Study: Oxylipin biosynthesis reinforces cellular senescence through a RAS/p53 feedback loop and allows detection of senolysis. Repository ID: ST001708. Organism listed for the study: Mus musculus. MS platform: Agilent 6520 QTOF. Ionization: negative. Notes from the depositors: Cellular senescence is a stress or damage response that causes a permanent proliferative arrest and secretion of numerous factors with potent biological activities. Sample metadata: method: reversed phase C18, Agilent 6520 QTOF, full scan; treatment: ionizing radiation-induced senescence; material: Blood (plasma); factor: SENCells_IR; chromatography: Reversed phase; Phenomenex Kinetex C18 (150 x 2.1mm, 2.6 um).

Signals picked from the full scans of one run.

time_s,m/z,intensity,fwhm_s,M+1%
1152,284.933,7.8e2,27,-
1153,143.068,8.1e2,12,-
1154,699.383,1.2e3,13,-
1154,891.588,1.1e3,12,-
1154,817.423,9.3e2,24,-
1156,211.132,8.7e2,9,-
1157,174.967,9.7e2,13,-
1158,213.151,1.3e3,5,-
1158,325.235,9.6e2,9,-
1158,723.388,9.4e2,15,-
1158,171.097,8.9e2,20,-
1158,355.207,8.8e2,9,-
1158,743.624,8.0e2,34,-
1159,199.165,1.2e3,12,-
1159,764.527,1.2e3,36,-
1160,221.152,9.3e2,9,-
1160,139.110,9.0e2,6,-
1161,285.032,2.1e3,164,-
1161,383.226,1.4e3,7,-
1162,343.207,1.6e3,9,-
1162,789.543,1.4e3,14,-
1162,83.015,8.8e2,41,-
1162,773.532,8.7e2,11,-
1163,116.972,8.2e2,33,-
1164,801.414,1.5e3,12,-
1164,437.199,1.3e3,10,-
1164,213.148,1.3e3,4,-
1164,358.295,1.2e3,18,-
1164,767.416,1.0e3,12,-
1164,840.573,9.5e2,8,-
1164,488.264,8.5e2,15,-
1165,313.216,1.8e3,17,-
1165,395.245,1.5e3,23,-
1165,891.586,1.2e3,14,-
1166,111.079,9.9e2,31,-
1167,653.379,1.3e3,13,-
1167,787.431,1.1e3,9,-
1167,813.433,9.3e2,20,-
1167,229.170,7.8e2,8,-
1168,111.044,1.1e3,36,-
1169,343.210,1.5e3,12,-
1169,89.024,1.4e3,30,-
1169,157.085,1.2e3,31,-
1169,702.543,8.8e2,9,-
1170,383.221,2.2e3,8,-
1170,785.420,1.9e3,16,-
1170,602.260,9.3e2,24,-
1170,469.290,9.0e2,8,-
1170,249.962,8.5e2,14,-
1170,299.251,8.3e2,10,-
1170,770.865,8.1e2,25,-
1171,139.075,1.5e3,24,-
1171,508.472,7.7e2,39,-
1172,131.068,1.1e3,10,-
1172,205.158,7.5e2,9,-
1173,802.554,1.6e3,13,-
1173,213.145,1.2e3,9,-
1173,1036.990,9.1e2,18,-
1173,239.200,8.7e2,12,-
1173,709.392,7.6e2,15,-
1174,701.559,1.3e3,36,-
1174,195.132,1.0e3,16,-
1174,817.554,9.7e2,67,-
1175,339.291,2.1e3,22,38
1175,279.229,7.9e2,7,-
1176,299.208,1.2e3,11,-
1176,298.244,1.1e3,7,-
1176,311.201,1.0e3,13,-
1176,817.423,1.0e3,17,-
1176,622.463,9.8e2,18,-
1176,311.253,9.7e2,12,-
1176,689.374,8.4e2,9,-
1178,715.511,1.3e3,12,-
1179,241.216,2.0e3,30,-
1179,815.560,1.6e3,8,-
1179,763.593,1.0e3,15,-
1179,1037.006,9.7e2,6,-
1179,393.300,9.0e2,21,-
1179,897.515,8.2e2,9,-
1181,327.234,1.8e3,38,-
1181,728.524,1.2e3,49,-
1181,395.307,7.9e2,7,-
1181,310.192,7.7e2,16,-
1182,315.146,7.8e2,12,-
1183,170.945,1.0e3,60,-
1184,109.065,8.2e2,26,-
1185,251.201,2.3e3,18,-
1185,362.943,1.7e3,10,26
1185,789.531,1.3e3,8,-
1185,760.525,8.5e2,30,-
1186,251.197,1.5e3,12,-
1186,213.148,1.3e3,15,-
1186,773.526,1.0e3,23,-
1186,378.920,8.5e2,23,-
1188,311.258,1.0e3,18,-
1188,227.125,9.5e2,13,-
1188,171.098,8.5e2,10,-
1189,223.023,7.9e2,30,-
1190,741.524,1.5e3,107,-
1190,169.087,1.2e3,22,-
